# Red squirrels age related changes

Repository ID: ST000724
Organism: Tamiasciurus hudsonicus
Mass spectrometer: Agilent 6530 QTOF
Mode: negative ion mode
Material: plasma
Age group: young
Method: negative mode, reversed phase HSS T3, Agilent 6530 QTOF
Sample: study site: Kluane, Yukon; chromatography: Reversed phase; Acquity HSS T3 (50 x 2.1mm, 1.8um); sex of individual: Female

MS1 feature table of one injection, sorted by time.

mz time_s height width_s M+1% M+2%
467.306 1555 9.4e2 9 - -
477.304 1556 1.4e3 29 - -
395.390 1556 1.4e3 5 30 -
209.834 1556 9.1e2 18 - -
857.518 1556 8.6e2 37 - -
193.857 1556 8.9e2 8 - -
817.645 1557 1.0e3 6 45 -
316.944 1557 8.2e2 12 - -
102.942 1558 2.9e3 7 - -
174.881 1559 1.5e3 17 - -
833.603 1559 1.5e3 9 - -
278.876 1559 1.3e3 16 - -
191.861 1559 8.8e2 16 - -
194.826 1559 8.4e2 18 - -
341.199 1559 8.3e2 16 - -
303.201 1559 1.2e3 27 - -
280.873 1559 8.3e2 11 - -
270.847 1560 9.2e2 3 - -
859.616 1560 1.7e3 17 - -
201.886 1560 1.2e3 14 - -
858.623 1561 2.7e3 16 - -
926.611 1561 1.0e3 14 - -
467.311 1562 1.1e3 35 - -
340.203 1563 2.6e3 40 - -
164.922 1563 1.9e3 20 - -
183.857 1563 1.6e3 14 - -
278.875 1563 1.4e3 61 - -
259.872 1564 1.8e3 137 - -
249.844 1564 1.3e3 18 - -
137.897 1564 9.4e2 29 - -
102.938 1565 3.6e3 4 - -
199.849 1565 1.2e3 19 - -
834.532 1565 1.0e3 17 - -
166.922 1567 8.1e2 17 - -
201.883 1567 1.3e3 4 - -
466.308 1568 2.8e3 38 - -
477.308 1568 1.1e3 5 - -
120.909 1568 1.0e3 23 - -
888.563 1569 1.4e3 5 - -
174.882 1569 1.2e3 7 - -
303.896 1569 1.2e3 4 - -
270.848 1569 9.4e2 10 - -
381.241 1569 8.4e2 21 - -
695.505 1570 9.2e2 5 - -
238.933 1571 9.2e2 45 - -
628.543 1572 9.3e2 6 54 -
653.491 1572 1.2e3 5 41 -
724.517 1572 9.7e2 6 68 -
381.235 1572 8.2e2 5 - -
201.884 1573 1.2e3 3 - -
226.978 1573 1.8e3 93 - -
341.205 1574 7.9e2 10 - -
201.880 1575 1.1e3 9 - -
231.870 1575 9.1e2 17 - -
728.559 1576 1.2e3 6 59 -
188.904 1577 1.5e3 5 - -
191.862 1577 8.8e2 7 - -
222.840 1577 8.4e2 4 - -
192.830 1578 9.7e2 35 - -
289.917 1579 1.3e3 4 - -
209.833 1579 9.7e2 49 - -
230.871 1579 3.2e3 84 - -
231.930 1579 9.3e2 4 - -
883.535 1580 1.3e3 86 67 -
104.953 1580 8.3e2 15 - -
102.939 1581 3.8e3 4 - -
268.848 1581 1.2e3 39 - -
172.870 1581 8.5e2 13 - -
270.852 1581 9.9e2 19 - -
159.949 1582 1.3e3 6 - -
164.924 1583 1.9e3 11 - -
184.905 1583 1.1e3 5 - -
202.862 1583 9.0e2 12 - -
174.878 1584 1.2e3 9 - -
180.972 1584 1.5e3 68 - -
201.877 1585 1.2e3 4 - -
268.846 1585 1.3e3 6 - -
130.878 1586 1.2e3 98 - -
149.918 1586 1.1e3 43 - -
316.946 1586 8.0e2 25 - -
117.025 1586 1.0e3 173 - -
251.842 1586 8.7e2 27 - -
321.211 1587 9.7e2 22 - -
341.203 1587 8.8e2 11 - -
238.932 1588 9.4e2 25 - -
102.939 1588 3.6e3 9 - -
270.853 1588 8.4e2 7 - -
158.891 1589 9.7e2 18 - -
189.918 1589 8.8e2 11 - -
245.893 1589 7.9e2 57 - -
232.918 1589 7.9e2 8 - -
164.924 1589 1.8e3 9 - -
730.579 1589 1.3e3 7 67 -
174.882 1590 1.2e3 6 - -
818.630 1590 9.7e2 8 54 -
730.574 1590 1.3e3 5 66 -
899.640 1590 1.2e3 8 - -
821.630 1590 1.0e3 6 49 48
831.658 1591 2.5e3 8 58 22
164.919 1591 1.5e3 6 - -
120.908 1591 9.4e2 10 - -
270.849 1592 1.0e3 11 - -
231.871 1593 8.4e2 16 - -
201.878 1594 1.1e3 6 - -
102.933 1594 3.3e3 9 - -
102.953 1594 2.4e3 9 - -
278.874 1594 1.1e3 9 - -
172.870 1595 9.6e2 58 - -
203.884 1595 8.2e2 16 - -
231.929 1596 1.6e3 24 - -
197.809 1596 9.7e2 15 - -
201.884 1597 1.2e3 4 - -
191.861 1597 9.5e2 41 - -
231.874 1597 8.5e2 3 - -
115.954 1597 1.3e3 49 - -
925.663 1598 1.6e3 8 60 24
362.946 1598 9.4e2 25 - -
164.922 1598 2.2e3 9 - -
847.642 1599 1.4e3 4 - -
583.280 1599 1.2e3 87 36 -
743.578 1599 9.1e2 11 73 -
170.943 1599 9.0e2 7 - -
233.029 1599 1.0e3 44 - -
188.903 1600 1.7e3 182 - -
149.919 1601 1.1e3 65 - -
201.881 1601 1.3e3 4 - -
189.914 1601 8.5e2 11 - -
983.995 1602 8.9e2 134 - -
232.914 1602 8.2e2 17 - -
203.972 1603 1.2e3 34 - -
270.854 1603 1.1e3 12 - -
149.922 1603 9.3e2 5 - -
770.560 1604 1.3e3 7 51 -
219.835 1604 9.5e2 50 - -
192.830 1604 8.5e2 57 - -
860.541 1605 1.5e3 46 - -
137.895 1605 1.0e3 24 - -
289.916 1606 1.2e3 4 - -
479.320 1607 3.3e3 39 - -
199.851 1607 1.8e3 106 - -
162.840 1607 1.1e3 123 - -
219.837 1607 1.1e3 4 - -
120.909 1608 8.3e2 3 - -
201.883 1609 1.2e3 11 - -
160.842 1609 9.9e2 19 - -
138.892 1609 1.3e3 5 - -
183.856 1610 2.0e3 186 - -
197.806 1610 8.4e2 3 - -
860.535 1610 1.5e3 4 - -
260.897 1610 8.8e2 7 - -
189.917 1610 7.9e2 26 - -
249.843 1611 2.0e3 126 - -
860.619 1611 9.4e2 4 - -
251.842 1611 8.6e2 31 - -
480.323 1612 1.4e3 35 - -
466.307 1612 8.0e2 18 - -
147.929 1613 8.4e2 9 - -
173.957 1613 1.9e3 4 - -
268.851 1613 1.1e3 11 - -
238.932 1614 8.3e2 12 - -
193.856 1615 1.2e3 170 - -
159.946 1615 1.1e3 8 - -
180.972 1615 1.2e3 14 - -
158.892 1616 8.0e2 19 - -
174.881 1617 1.3e3 8 - -
860.634 1617 8.5e2 4 - -
219.834 1617 1.0e3 25 - -
166.922 1618 8.9e2 5 - -
184.910 1618 1.2e3 26 - -
102.953 1619 2.7e3 23 - -
159.948 1619 1.3e3 5 - -
231.870 1620 9.8e2 33 - -
173.957 1621 2.0e3 3 - -
184.905 1621 1.2e3 8 - -
321.211 1623 2.0e3 48 25 18
174.881 1624 1.2e3 6 - -
201.872 1624 9.6e2 6 - -
180.975 1625 8.4e2 3 - -
138.894 1626 1.4e3 33 - -
655.509 1626 1.2e3 7 54 51
268.849 1626 1.0e3 13 - -
102.941 1627 3.0e3 5 - -
233.030 1627 1.1e3 9 - -
238.931 1627 8.9e2 43 - -
871.547 1627 8.0e2 34 - -
164.837 1627 8.0e2 27 - -
967.011 1628 9.8e2 6 - -
201.880 1629 1.1e3 3 - -
268.853 1629 1.1e3 5 - -
278.876 1630 1.2e3 23 - -
164.923 1631 2.0e3 28 - -
845.678 1631 1.5e3 7 54 29
184.906 1631 1.3e3 4 - -
270.852 1633 9.8e2 11 - -
191.860 1633 1.1e3 31 - -
137.895 1634 1.0e3 48 - -
847.549 1635 1.0e3 31 - -
268.851 1635 9.1e2 4 - -
102.933 1637 3.7e3 23 - -
278.877 1639 1.1e3 8 - -
164.921 1639 1.7e3 10 - -
209.832 1639 8.0e2 7 - -
201.880 1640 1.1e3 12 - -
132.869 1641 1.6e3 222 - -
219.834 1641 9.9e2 8 - -
729.383 1642 1.6e3 27 - -
284.878 1642 2.3e3 134 29 -
166.921 1642 8.0e2 14 - -
928.531 1644 8.9e2 12 - -
863.568 1644 8.1e2 9 - -
203.884 1644 9.3e2 36 - -
203.970 1645 9.0e2 5 - -
102.934 1646 3.5e3 6 - -
230.871 1646 2.9e3 108 - -
268.849 1646 8.6e2 9 - -
473.474 1647 1.4e3 7 - -
201.883 1648 1.2e3 18 - -
742.540 1648 9.0e2 44 - -
231.929 1648 8.7e2 49 - -
192.831 1649 8.0e2 11 - -
164.921 1650 1.8e3 8 - -
219.833 1650 1.2e3 7 - -
115.955 1650 1.0e3 10 - -
238.934 1651 8.4e2 5 - -
888.570 1651 1.3e3 48 - -
203.973 1651 9.4e2 36 - -
278.873 1653 1.0e3 12 - -
384.931 1654 8.6e2 5 - -
310.929 1654 8.1e2 23 - -
752.550 1655 2.0e3 7 58 31
268.850 1655 9.9e2 9 - -
476.293 1655 9.5e2 6 - -
245.892 1655 8.3e2 24 - -
164.925 1656 1.8e3 15 - -
656.576 1656 1.2e3 8 - -
174.881 1656 1.1e3 18 - -
862.553 1656 9.9e2 45 - -
657.579 1656 8.1e2 8 - -
995.510 1657 9.3e2 102 72 -
928.526 1657 1.3e3 39 - -
270.851 1657 9.6e2 39 - -
149.920 1657 9.2e2 5 - -
120.911 1657 9.2e2 13 - -
219.837 1657 9.1e2 5 - -
170.943 1658 8.7e2 15 - -
231.929 1658 8.6e2 14 - -
268.851 1658 8.3e2 3 - -
219.833 1659 9.5e2 13 - -
303.897 1660 8.9e2 28 - -
201.876 1660 9.7e2 5 - -
149.918 1661 1.1e3 14 - -
268.846 1661 8.7e2 4 - -
278.875 1662 1.1e3 18 - -
862.546 1662 9.6e2 3 - -
611.182 1662 8.3e2 16 - -
102.953 1662 2.5e3 11 - -
231.868 1662 8.0e2 5 - -
102.933 1663 3.2e3 11 - -
158.893 1663 8.1e2 5 - -
218.957 1664 1.3e3 59 - -
474.478 1665 1.5e3 7 - -
102.940 1666 3.6e3 4 - -
268.848 1666 1.1e3 9 - -
283.264 1666 1.1e3 51 - -
613.186 1666 9.9e2 28 - -
917.496 1666 9.0e2 38 - -
927.522 1667 2.1e3 143 - -
796.527 1667 1.2e3 27 - -
583.284 1667 8.3e2 6 - -
778.567 1667 1.4e3 6 55 -
871.552 1668 8.7e2 35 - -
682.592 1668 8.2e2 7 48 -
573.209 1669 8.6e2 28 57 -
219.835 1669 8.6e2 10 - -
609.252 1670 7.9e2 4 - -
184.909 1670 1.3e3 41 - -
164.922 1671 1.8e3 23 - -
621.214 1671 8.7e2 23 - -
476.292 1673 1.5e3 38 - -
646.235 1673 9.6e2 31 62 -
203.884 1673 9.1e2 18 - -
199.850 1674 1.4e3 32 - -
541.270 1674 3.2e3 31 32 -
209.833 1674 8.1e2 31 - -
862.549 1674 8.1e2 4 - -
983.994 1675 8.7e2 57 - -
138.895 1675 1.4e3 79 - -
102.933 1676 3.2e3 8 - -
102.953 1676 2.2e3 8 - -
531.241 1676 1.4e3 30 - -
184.911 1677 1.0e3 6 - -
255.232 1677 1.0e3 21 - -
238.930 1677 8.2e2 13 - -
864.567 1678 1.0e3 27 - -
862.555 1679 9.1e2 31 - -
173.929 1679 3.7e3 28 - -
268.849 1679 9.3e2 15 - -
201.882 1680 9.6e2 3 - -
192.926 1680 9.4e2 5 - -
860.679 1680 1.3e3 3 - -
120.910 1680 8.7e2 13 - -
289.919 1681 1.1e3 16 - -
611.187 1681 9.6e2 25 - -
231.930 1682 1.0e3 29 - -
184.906 1683 1.1e3 13 - -
201.885 1683 1.1e3 5 - -
238.933 1684 9.3e2 21 - -
474.478 1684 1.4e3 13 - -
864.571 1684 1.1e3 44 - -
303.898 1685 8.5e2 27 - -
226.978 1685 1.5e3 78 - -
164.923 1686 2.2e3 24 - -
384.934 1689 1.1e3 84 - -
102.954 1690 2.5e3 4 - -
137.896 1690 8.9e2 23 - -
806.510 1691 1.4e3 38 - -
102.933 1691 3.1e3 4 - -
201.885 1692 1.1e3 12 - -
219.834 1693 8.2e2 14 - -
249.843 1694 1.4e3 28 - -
102.943 1695 3.1e3 3 - -
259.872 1695 1.6e3 58 - -
289.918 1695 1.1e3 27 - -
284.878 1696 2.2e3 36 - -
191.862 1696 9.4e2 6 - -
174.882 1697 1.1e3 16 - -
232.915 1697 9.2e2 31 - -
166.919 1698 8.0e2 8 - -
209.832 1699 9.1e2 10 - -
268.848 1699 9.5e2 21 - -
218.955 1700 1.2e3 3 - -
174.878 1702 1.1e3 5 - -
120.910 1702 9.3e2 14 - -
391.288 1703 8.5e2 63 - -
278.875 1703 9.9e2 33 - -
173.957 1704 2.2e3 8 - -
166.924 1704 8.4e2 9 - -
184.907 1704 1.1e3 12 - -
218.958 1707 1.2e3 15 - -
199.850 1708 1.3e3 58 - -
203.972 1708 9.4e2 58 - -
743.542 1708 8.6e2 31 - -
766.560 1708 1.4e3 9 - -
928.527 1709 1.2e3 45 45 -
767.563 1710 9.1e2 9 48 -
835.538 1710 8.3e2 40 - -
670.591 1710 1.1e3 9 - -
203.884 1710 8.2e2 9 - -
191.863 1710 8.2e2 8 - -
166.921 1712 8.1e2 14 - -
137.895 1713 9.6e2 19 - -
283.264 1714 1.2e3 86 - -
306.919 1714 8.7e2 57 - -
102.934 1715 3.8e3 26 - -
174.882 1716 1.2e3 20 - -
742.540 1716 1.6e3 52 - -
193.854 1716 9.4e2 8 - -
192.928 1717 1.3e3 50 - -
172.870 1717 8.6e2 52 - -
207.923 1717 1.2e3 25 - -
190.905 1717 7.9e2 9 - -
242.943 1720 1.4e3 144 - -
928.522 1720 9.5e2 8 - -
164.924 1720 1.8e3 9 - -
138.895 1721 1.3e3 25 - -
201.880 1721 9.1e2 5 - -
159.947 1721 1.4e3 89 - -
197.808 1721 9.5e2 55 - -
284.877 1722 1.8e3 11 - -
102.953 1722 2.9e3 26 - -
268.848 1722 9.2e2 17 - -
120.909 1723 9.1e2 14 - -
174.879 1723 8.9e2 5 - -
192.926 1724 1.0e3 11 - -
201.883 1724 9.4e2 4 - -
120.913 1725 8.7e2 4 - -
191.861 1725 7.9e2 25 - -
289.919 1726 1.0e3 4 - -
743.542 1726 8.2e2 29 - -
284.880 1726 1.6e3 4 - -
226.976 1726 1.3e3 3 - -
739.514 1726 9.4e2 25 34 -
289.916 1726 8.5e2 17 - -
493.337 1727 1.1e3 45 - -
738.508 1729 1.5e3 44 - -
164.920 1729 1.7e3 3 - -
189.921 1729 8.5e2 7 - -
238.932 1730 1.1e3 51 - -
164.838 1730 9.6e2 6 - -
249.844 1733 1.4e3 31 - -
201.881 1733 1.0e3 4 - -
166.922 1734 1.0e3 16 - -
303.898 1734 9.3e2 12 - -
209.833 1734 9.1e2 36 - -
255.233 1736 1.3e3 102 - -
182.898 1736 9.3e2 7 - -
180.973 1737 1.3e3 112 - -
120.911 1737 8.1e2 16 - -
149.918 1738 1.1e3 93 - -
188.903 1739 1.6e3 67 - -
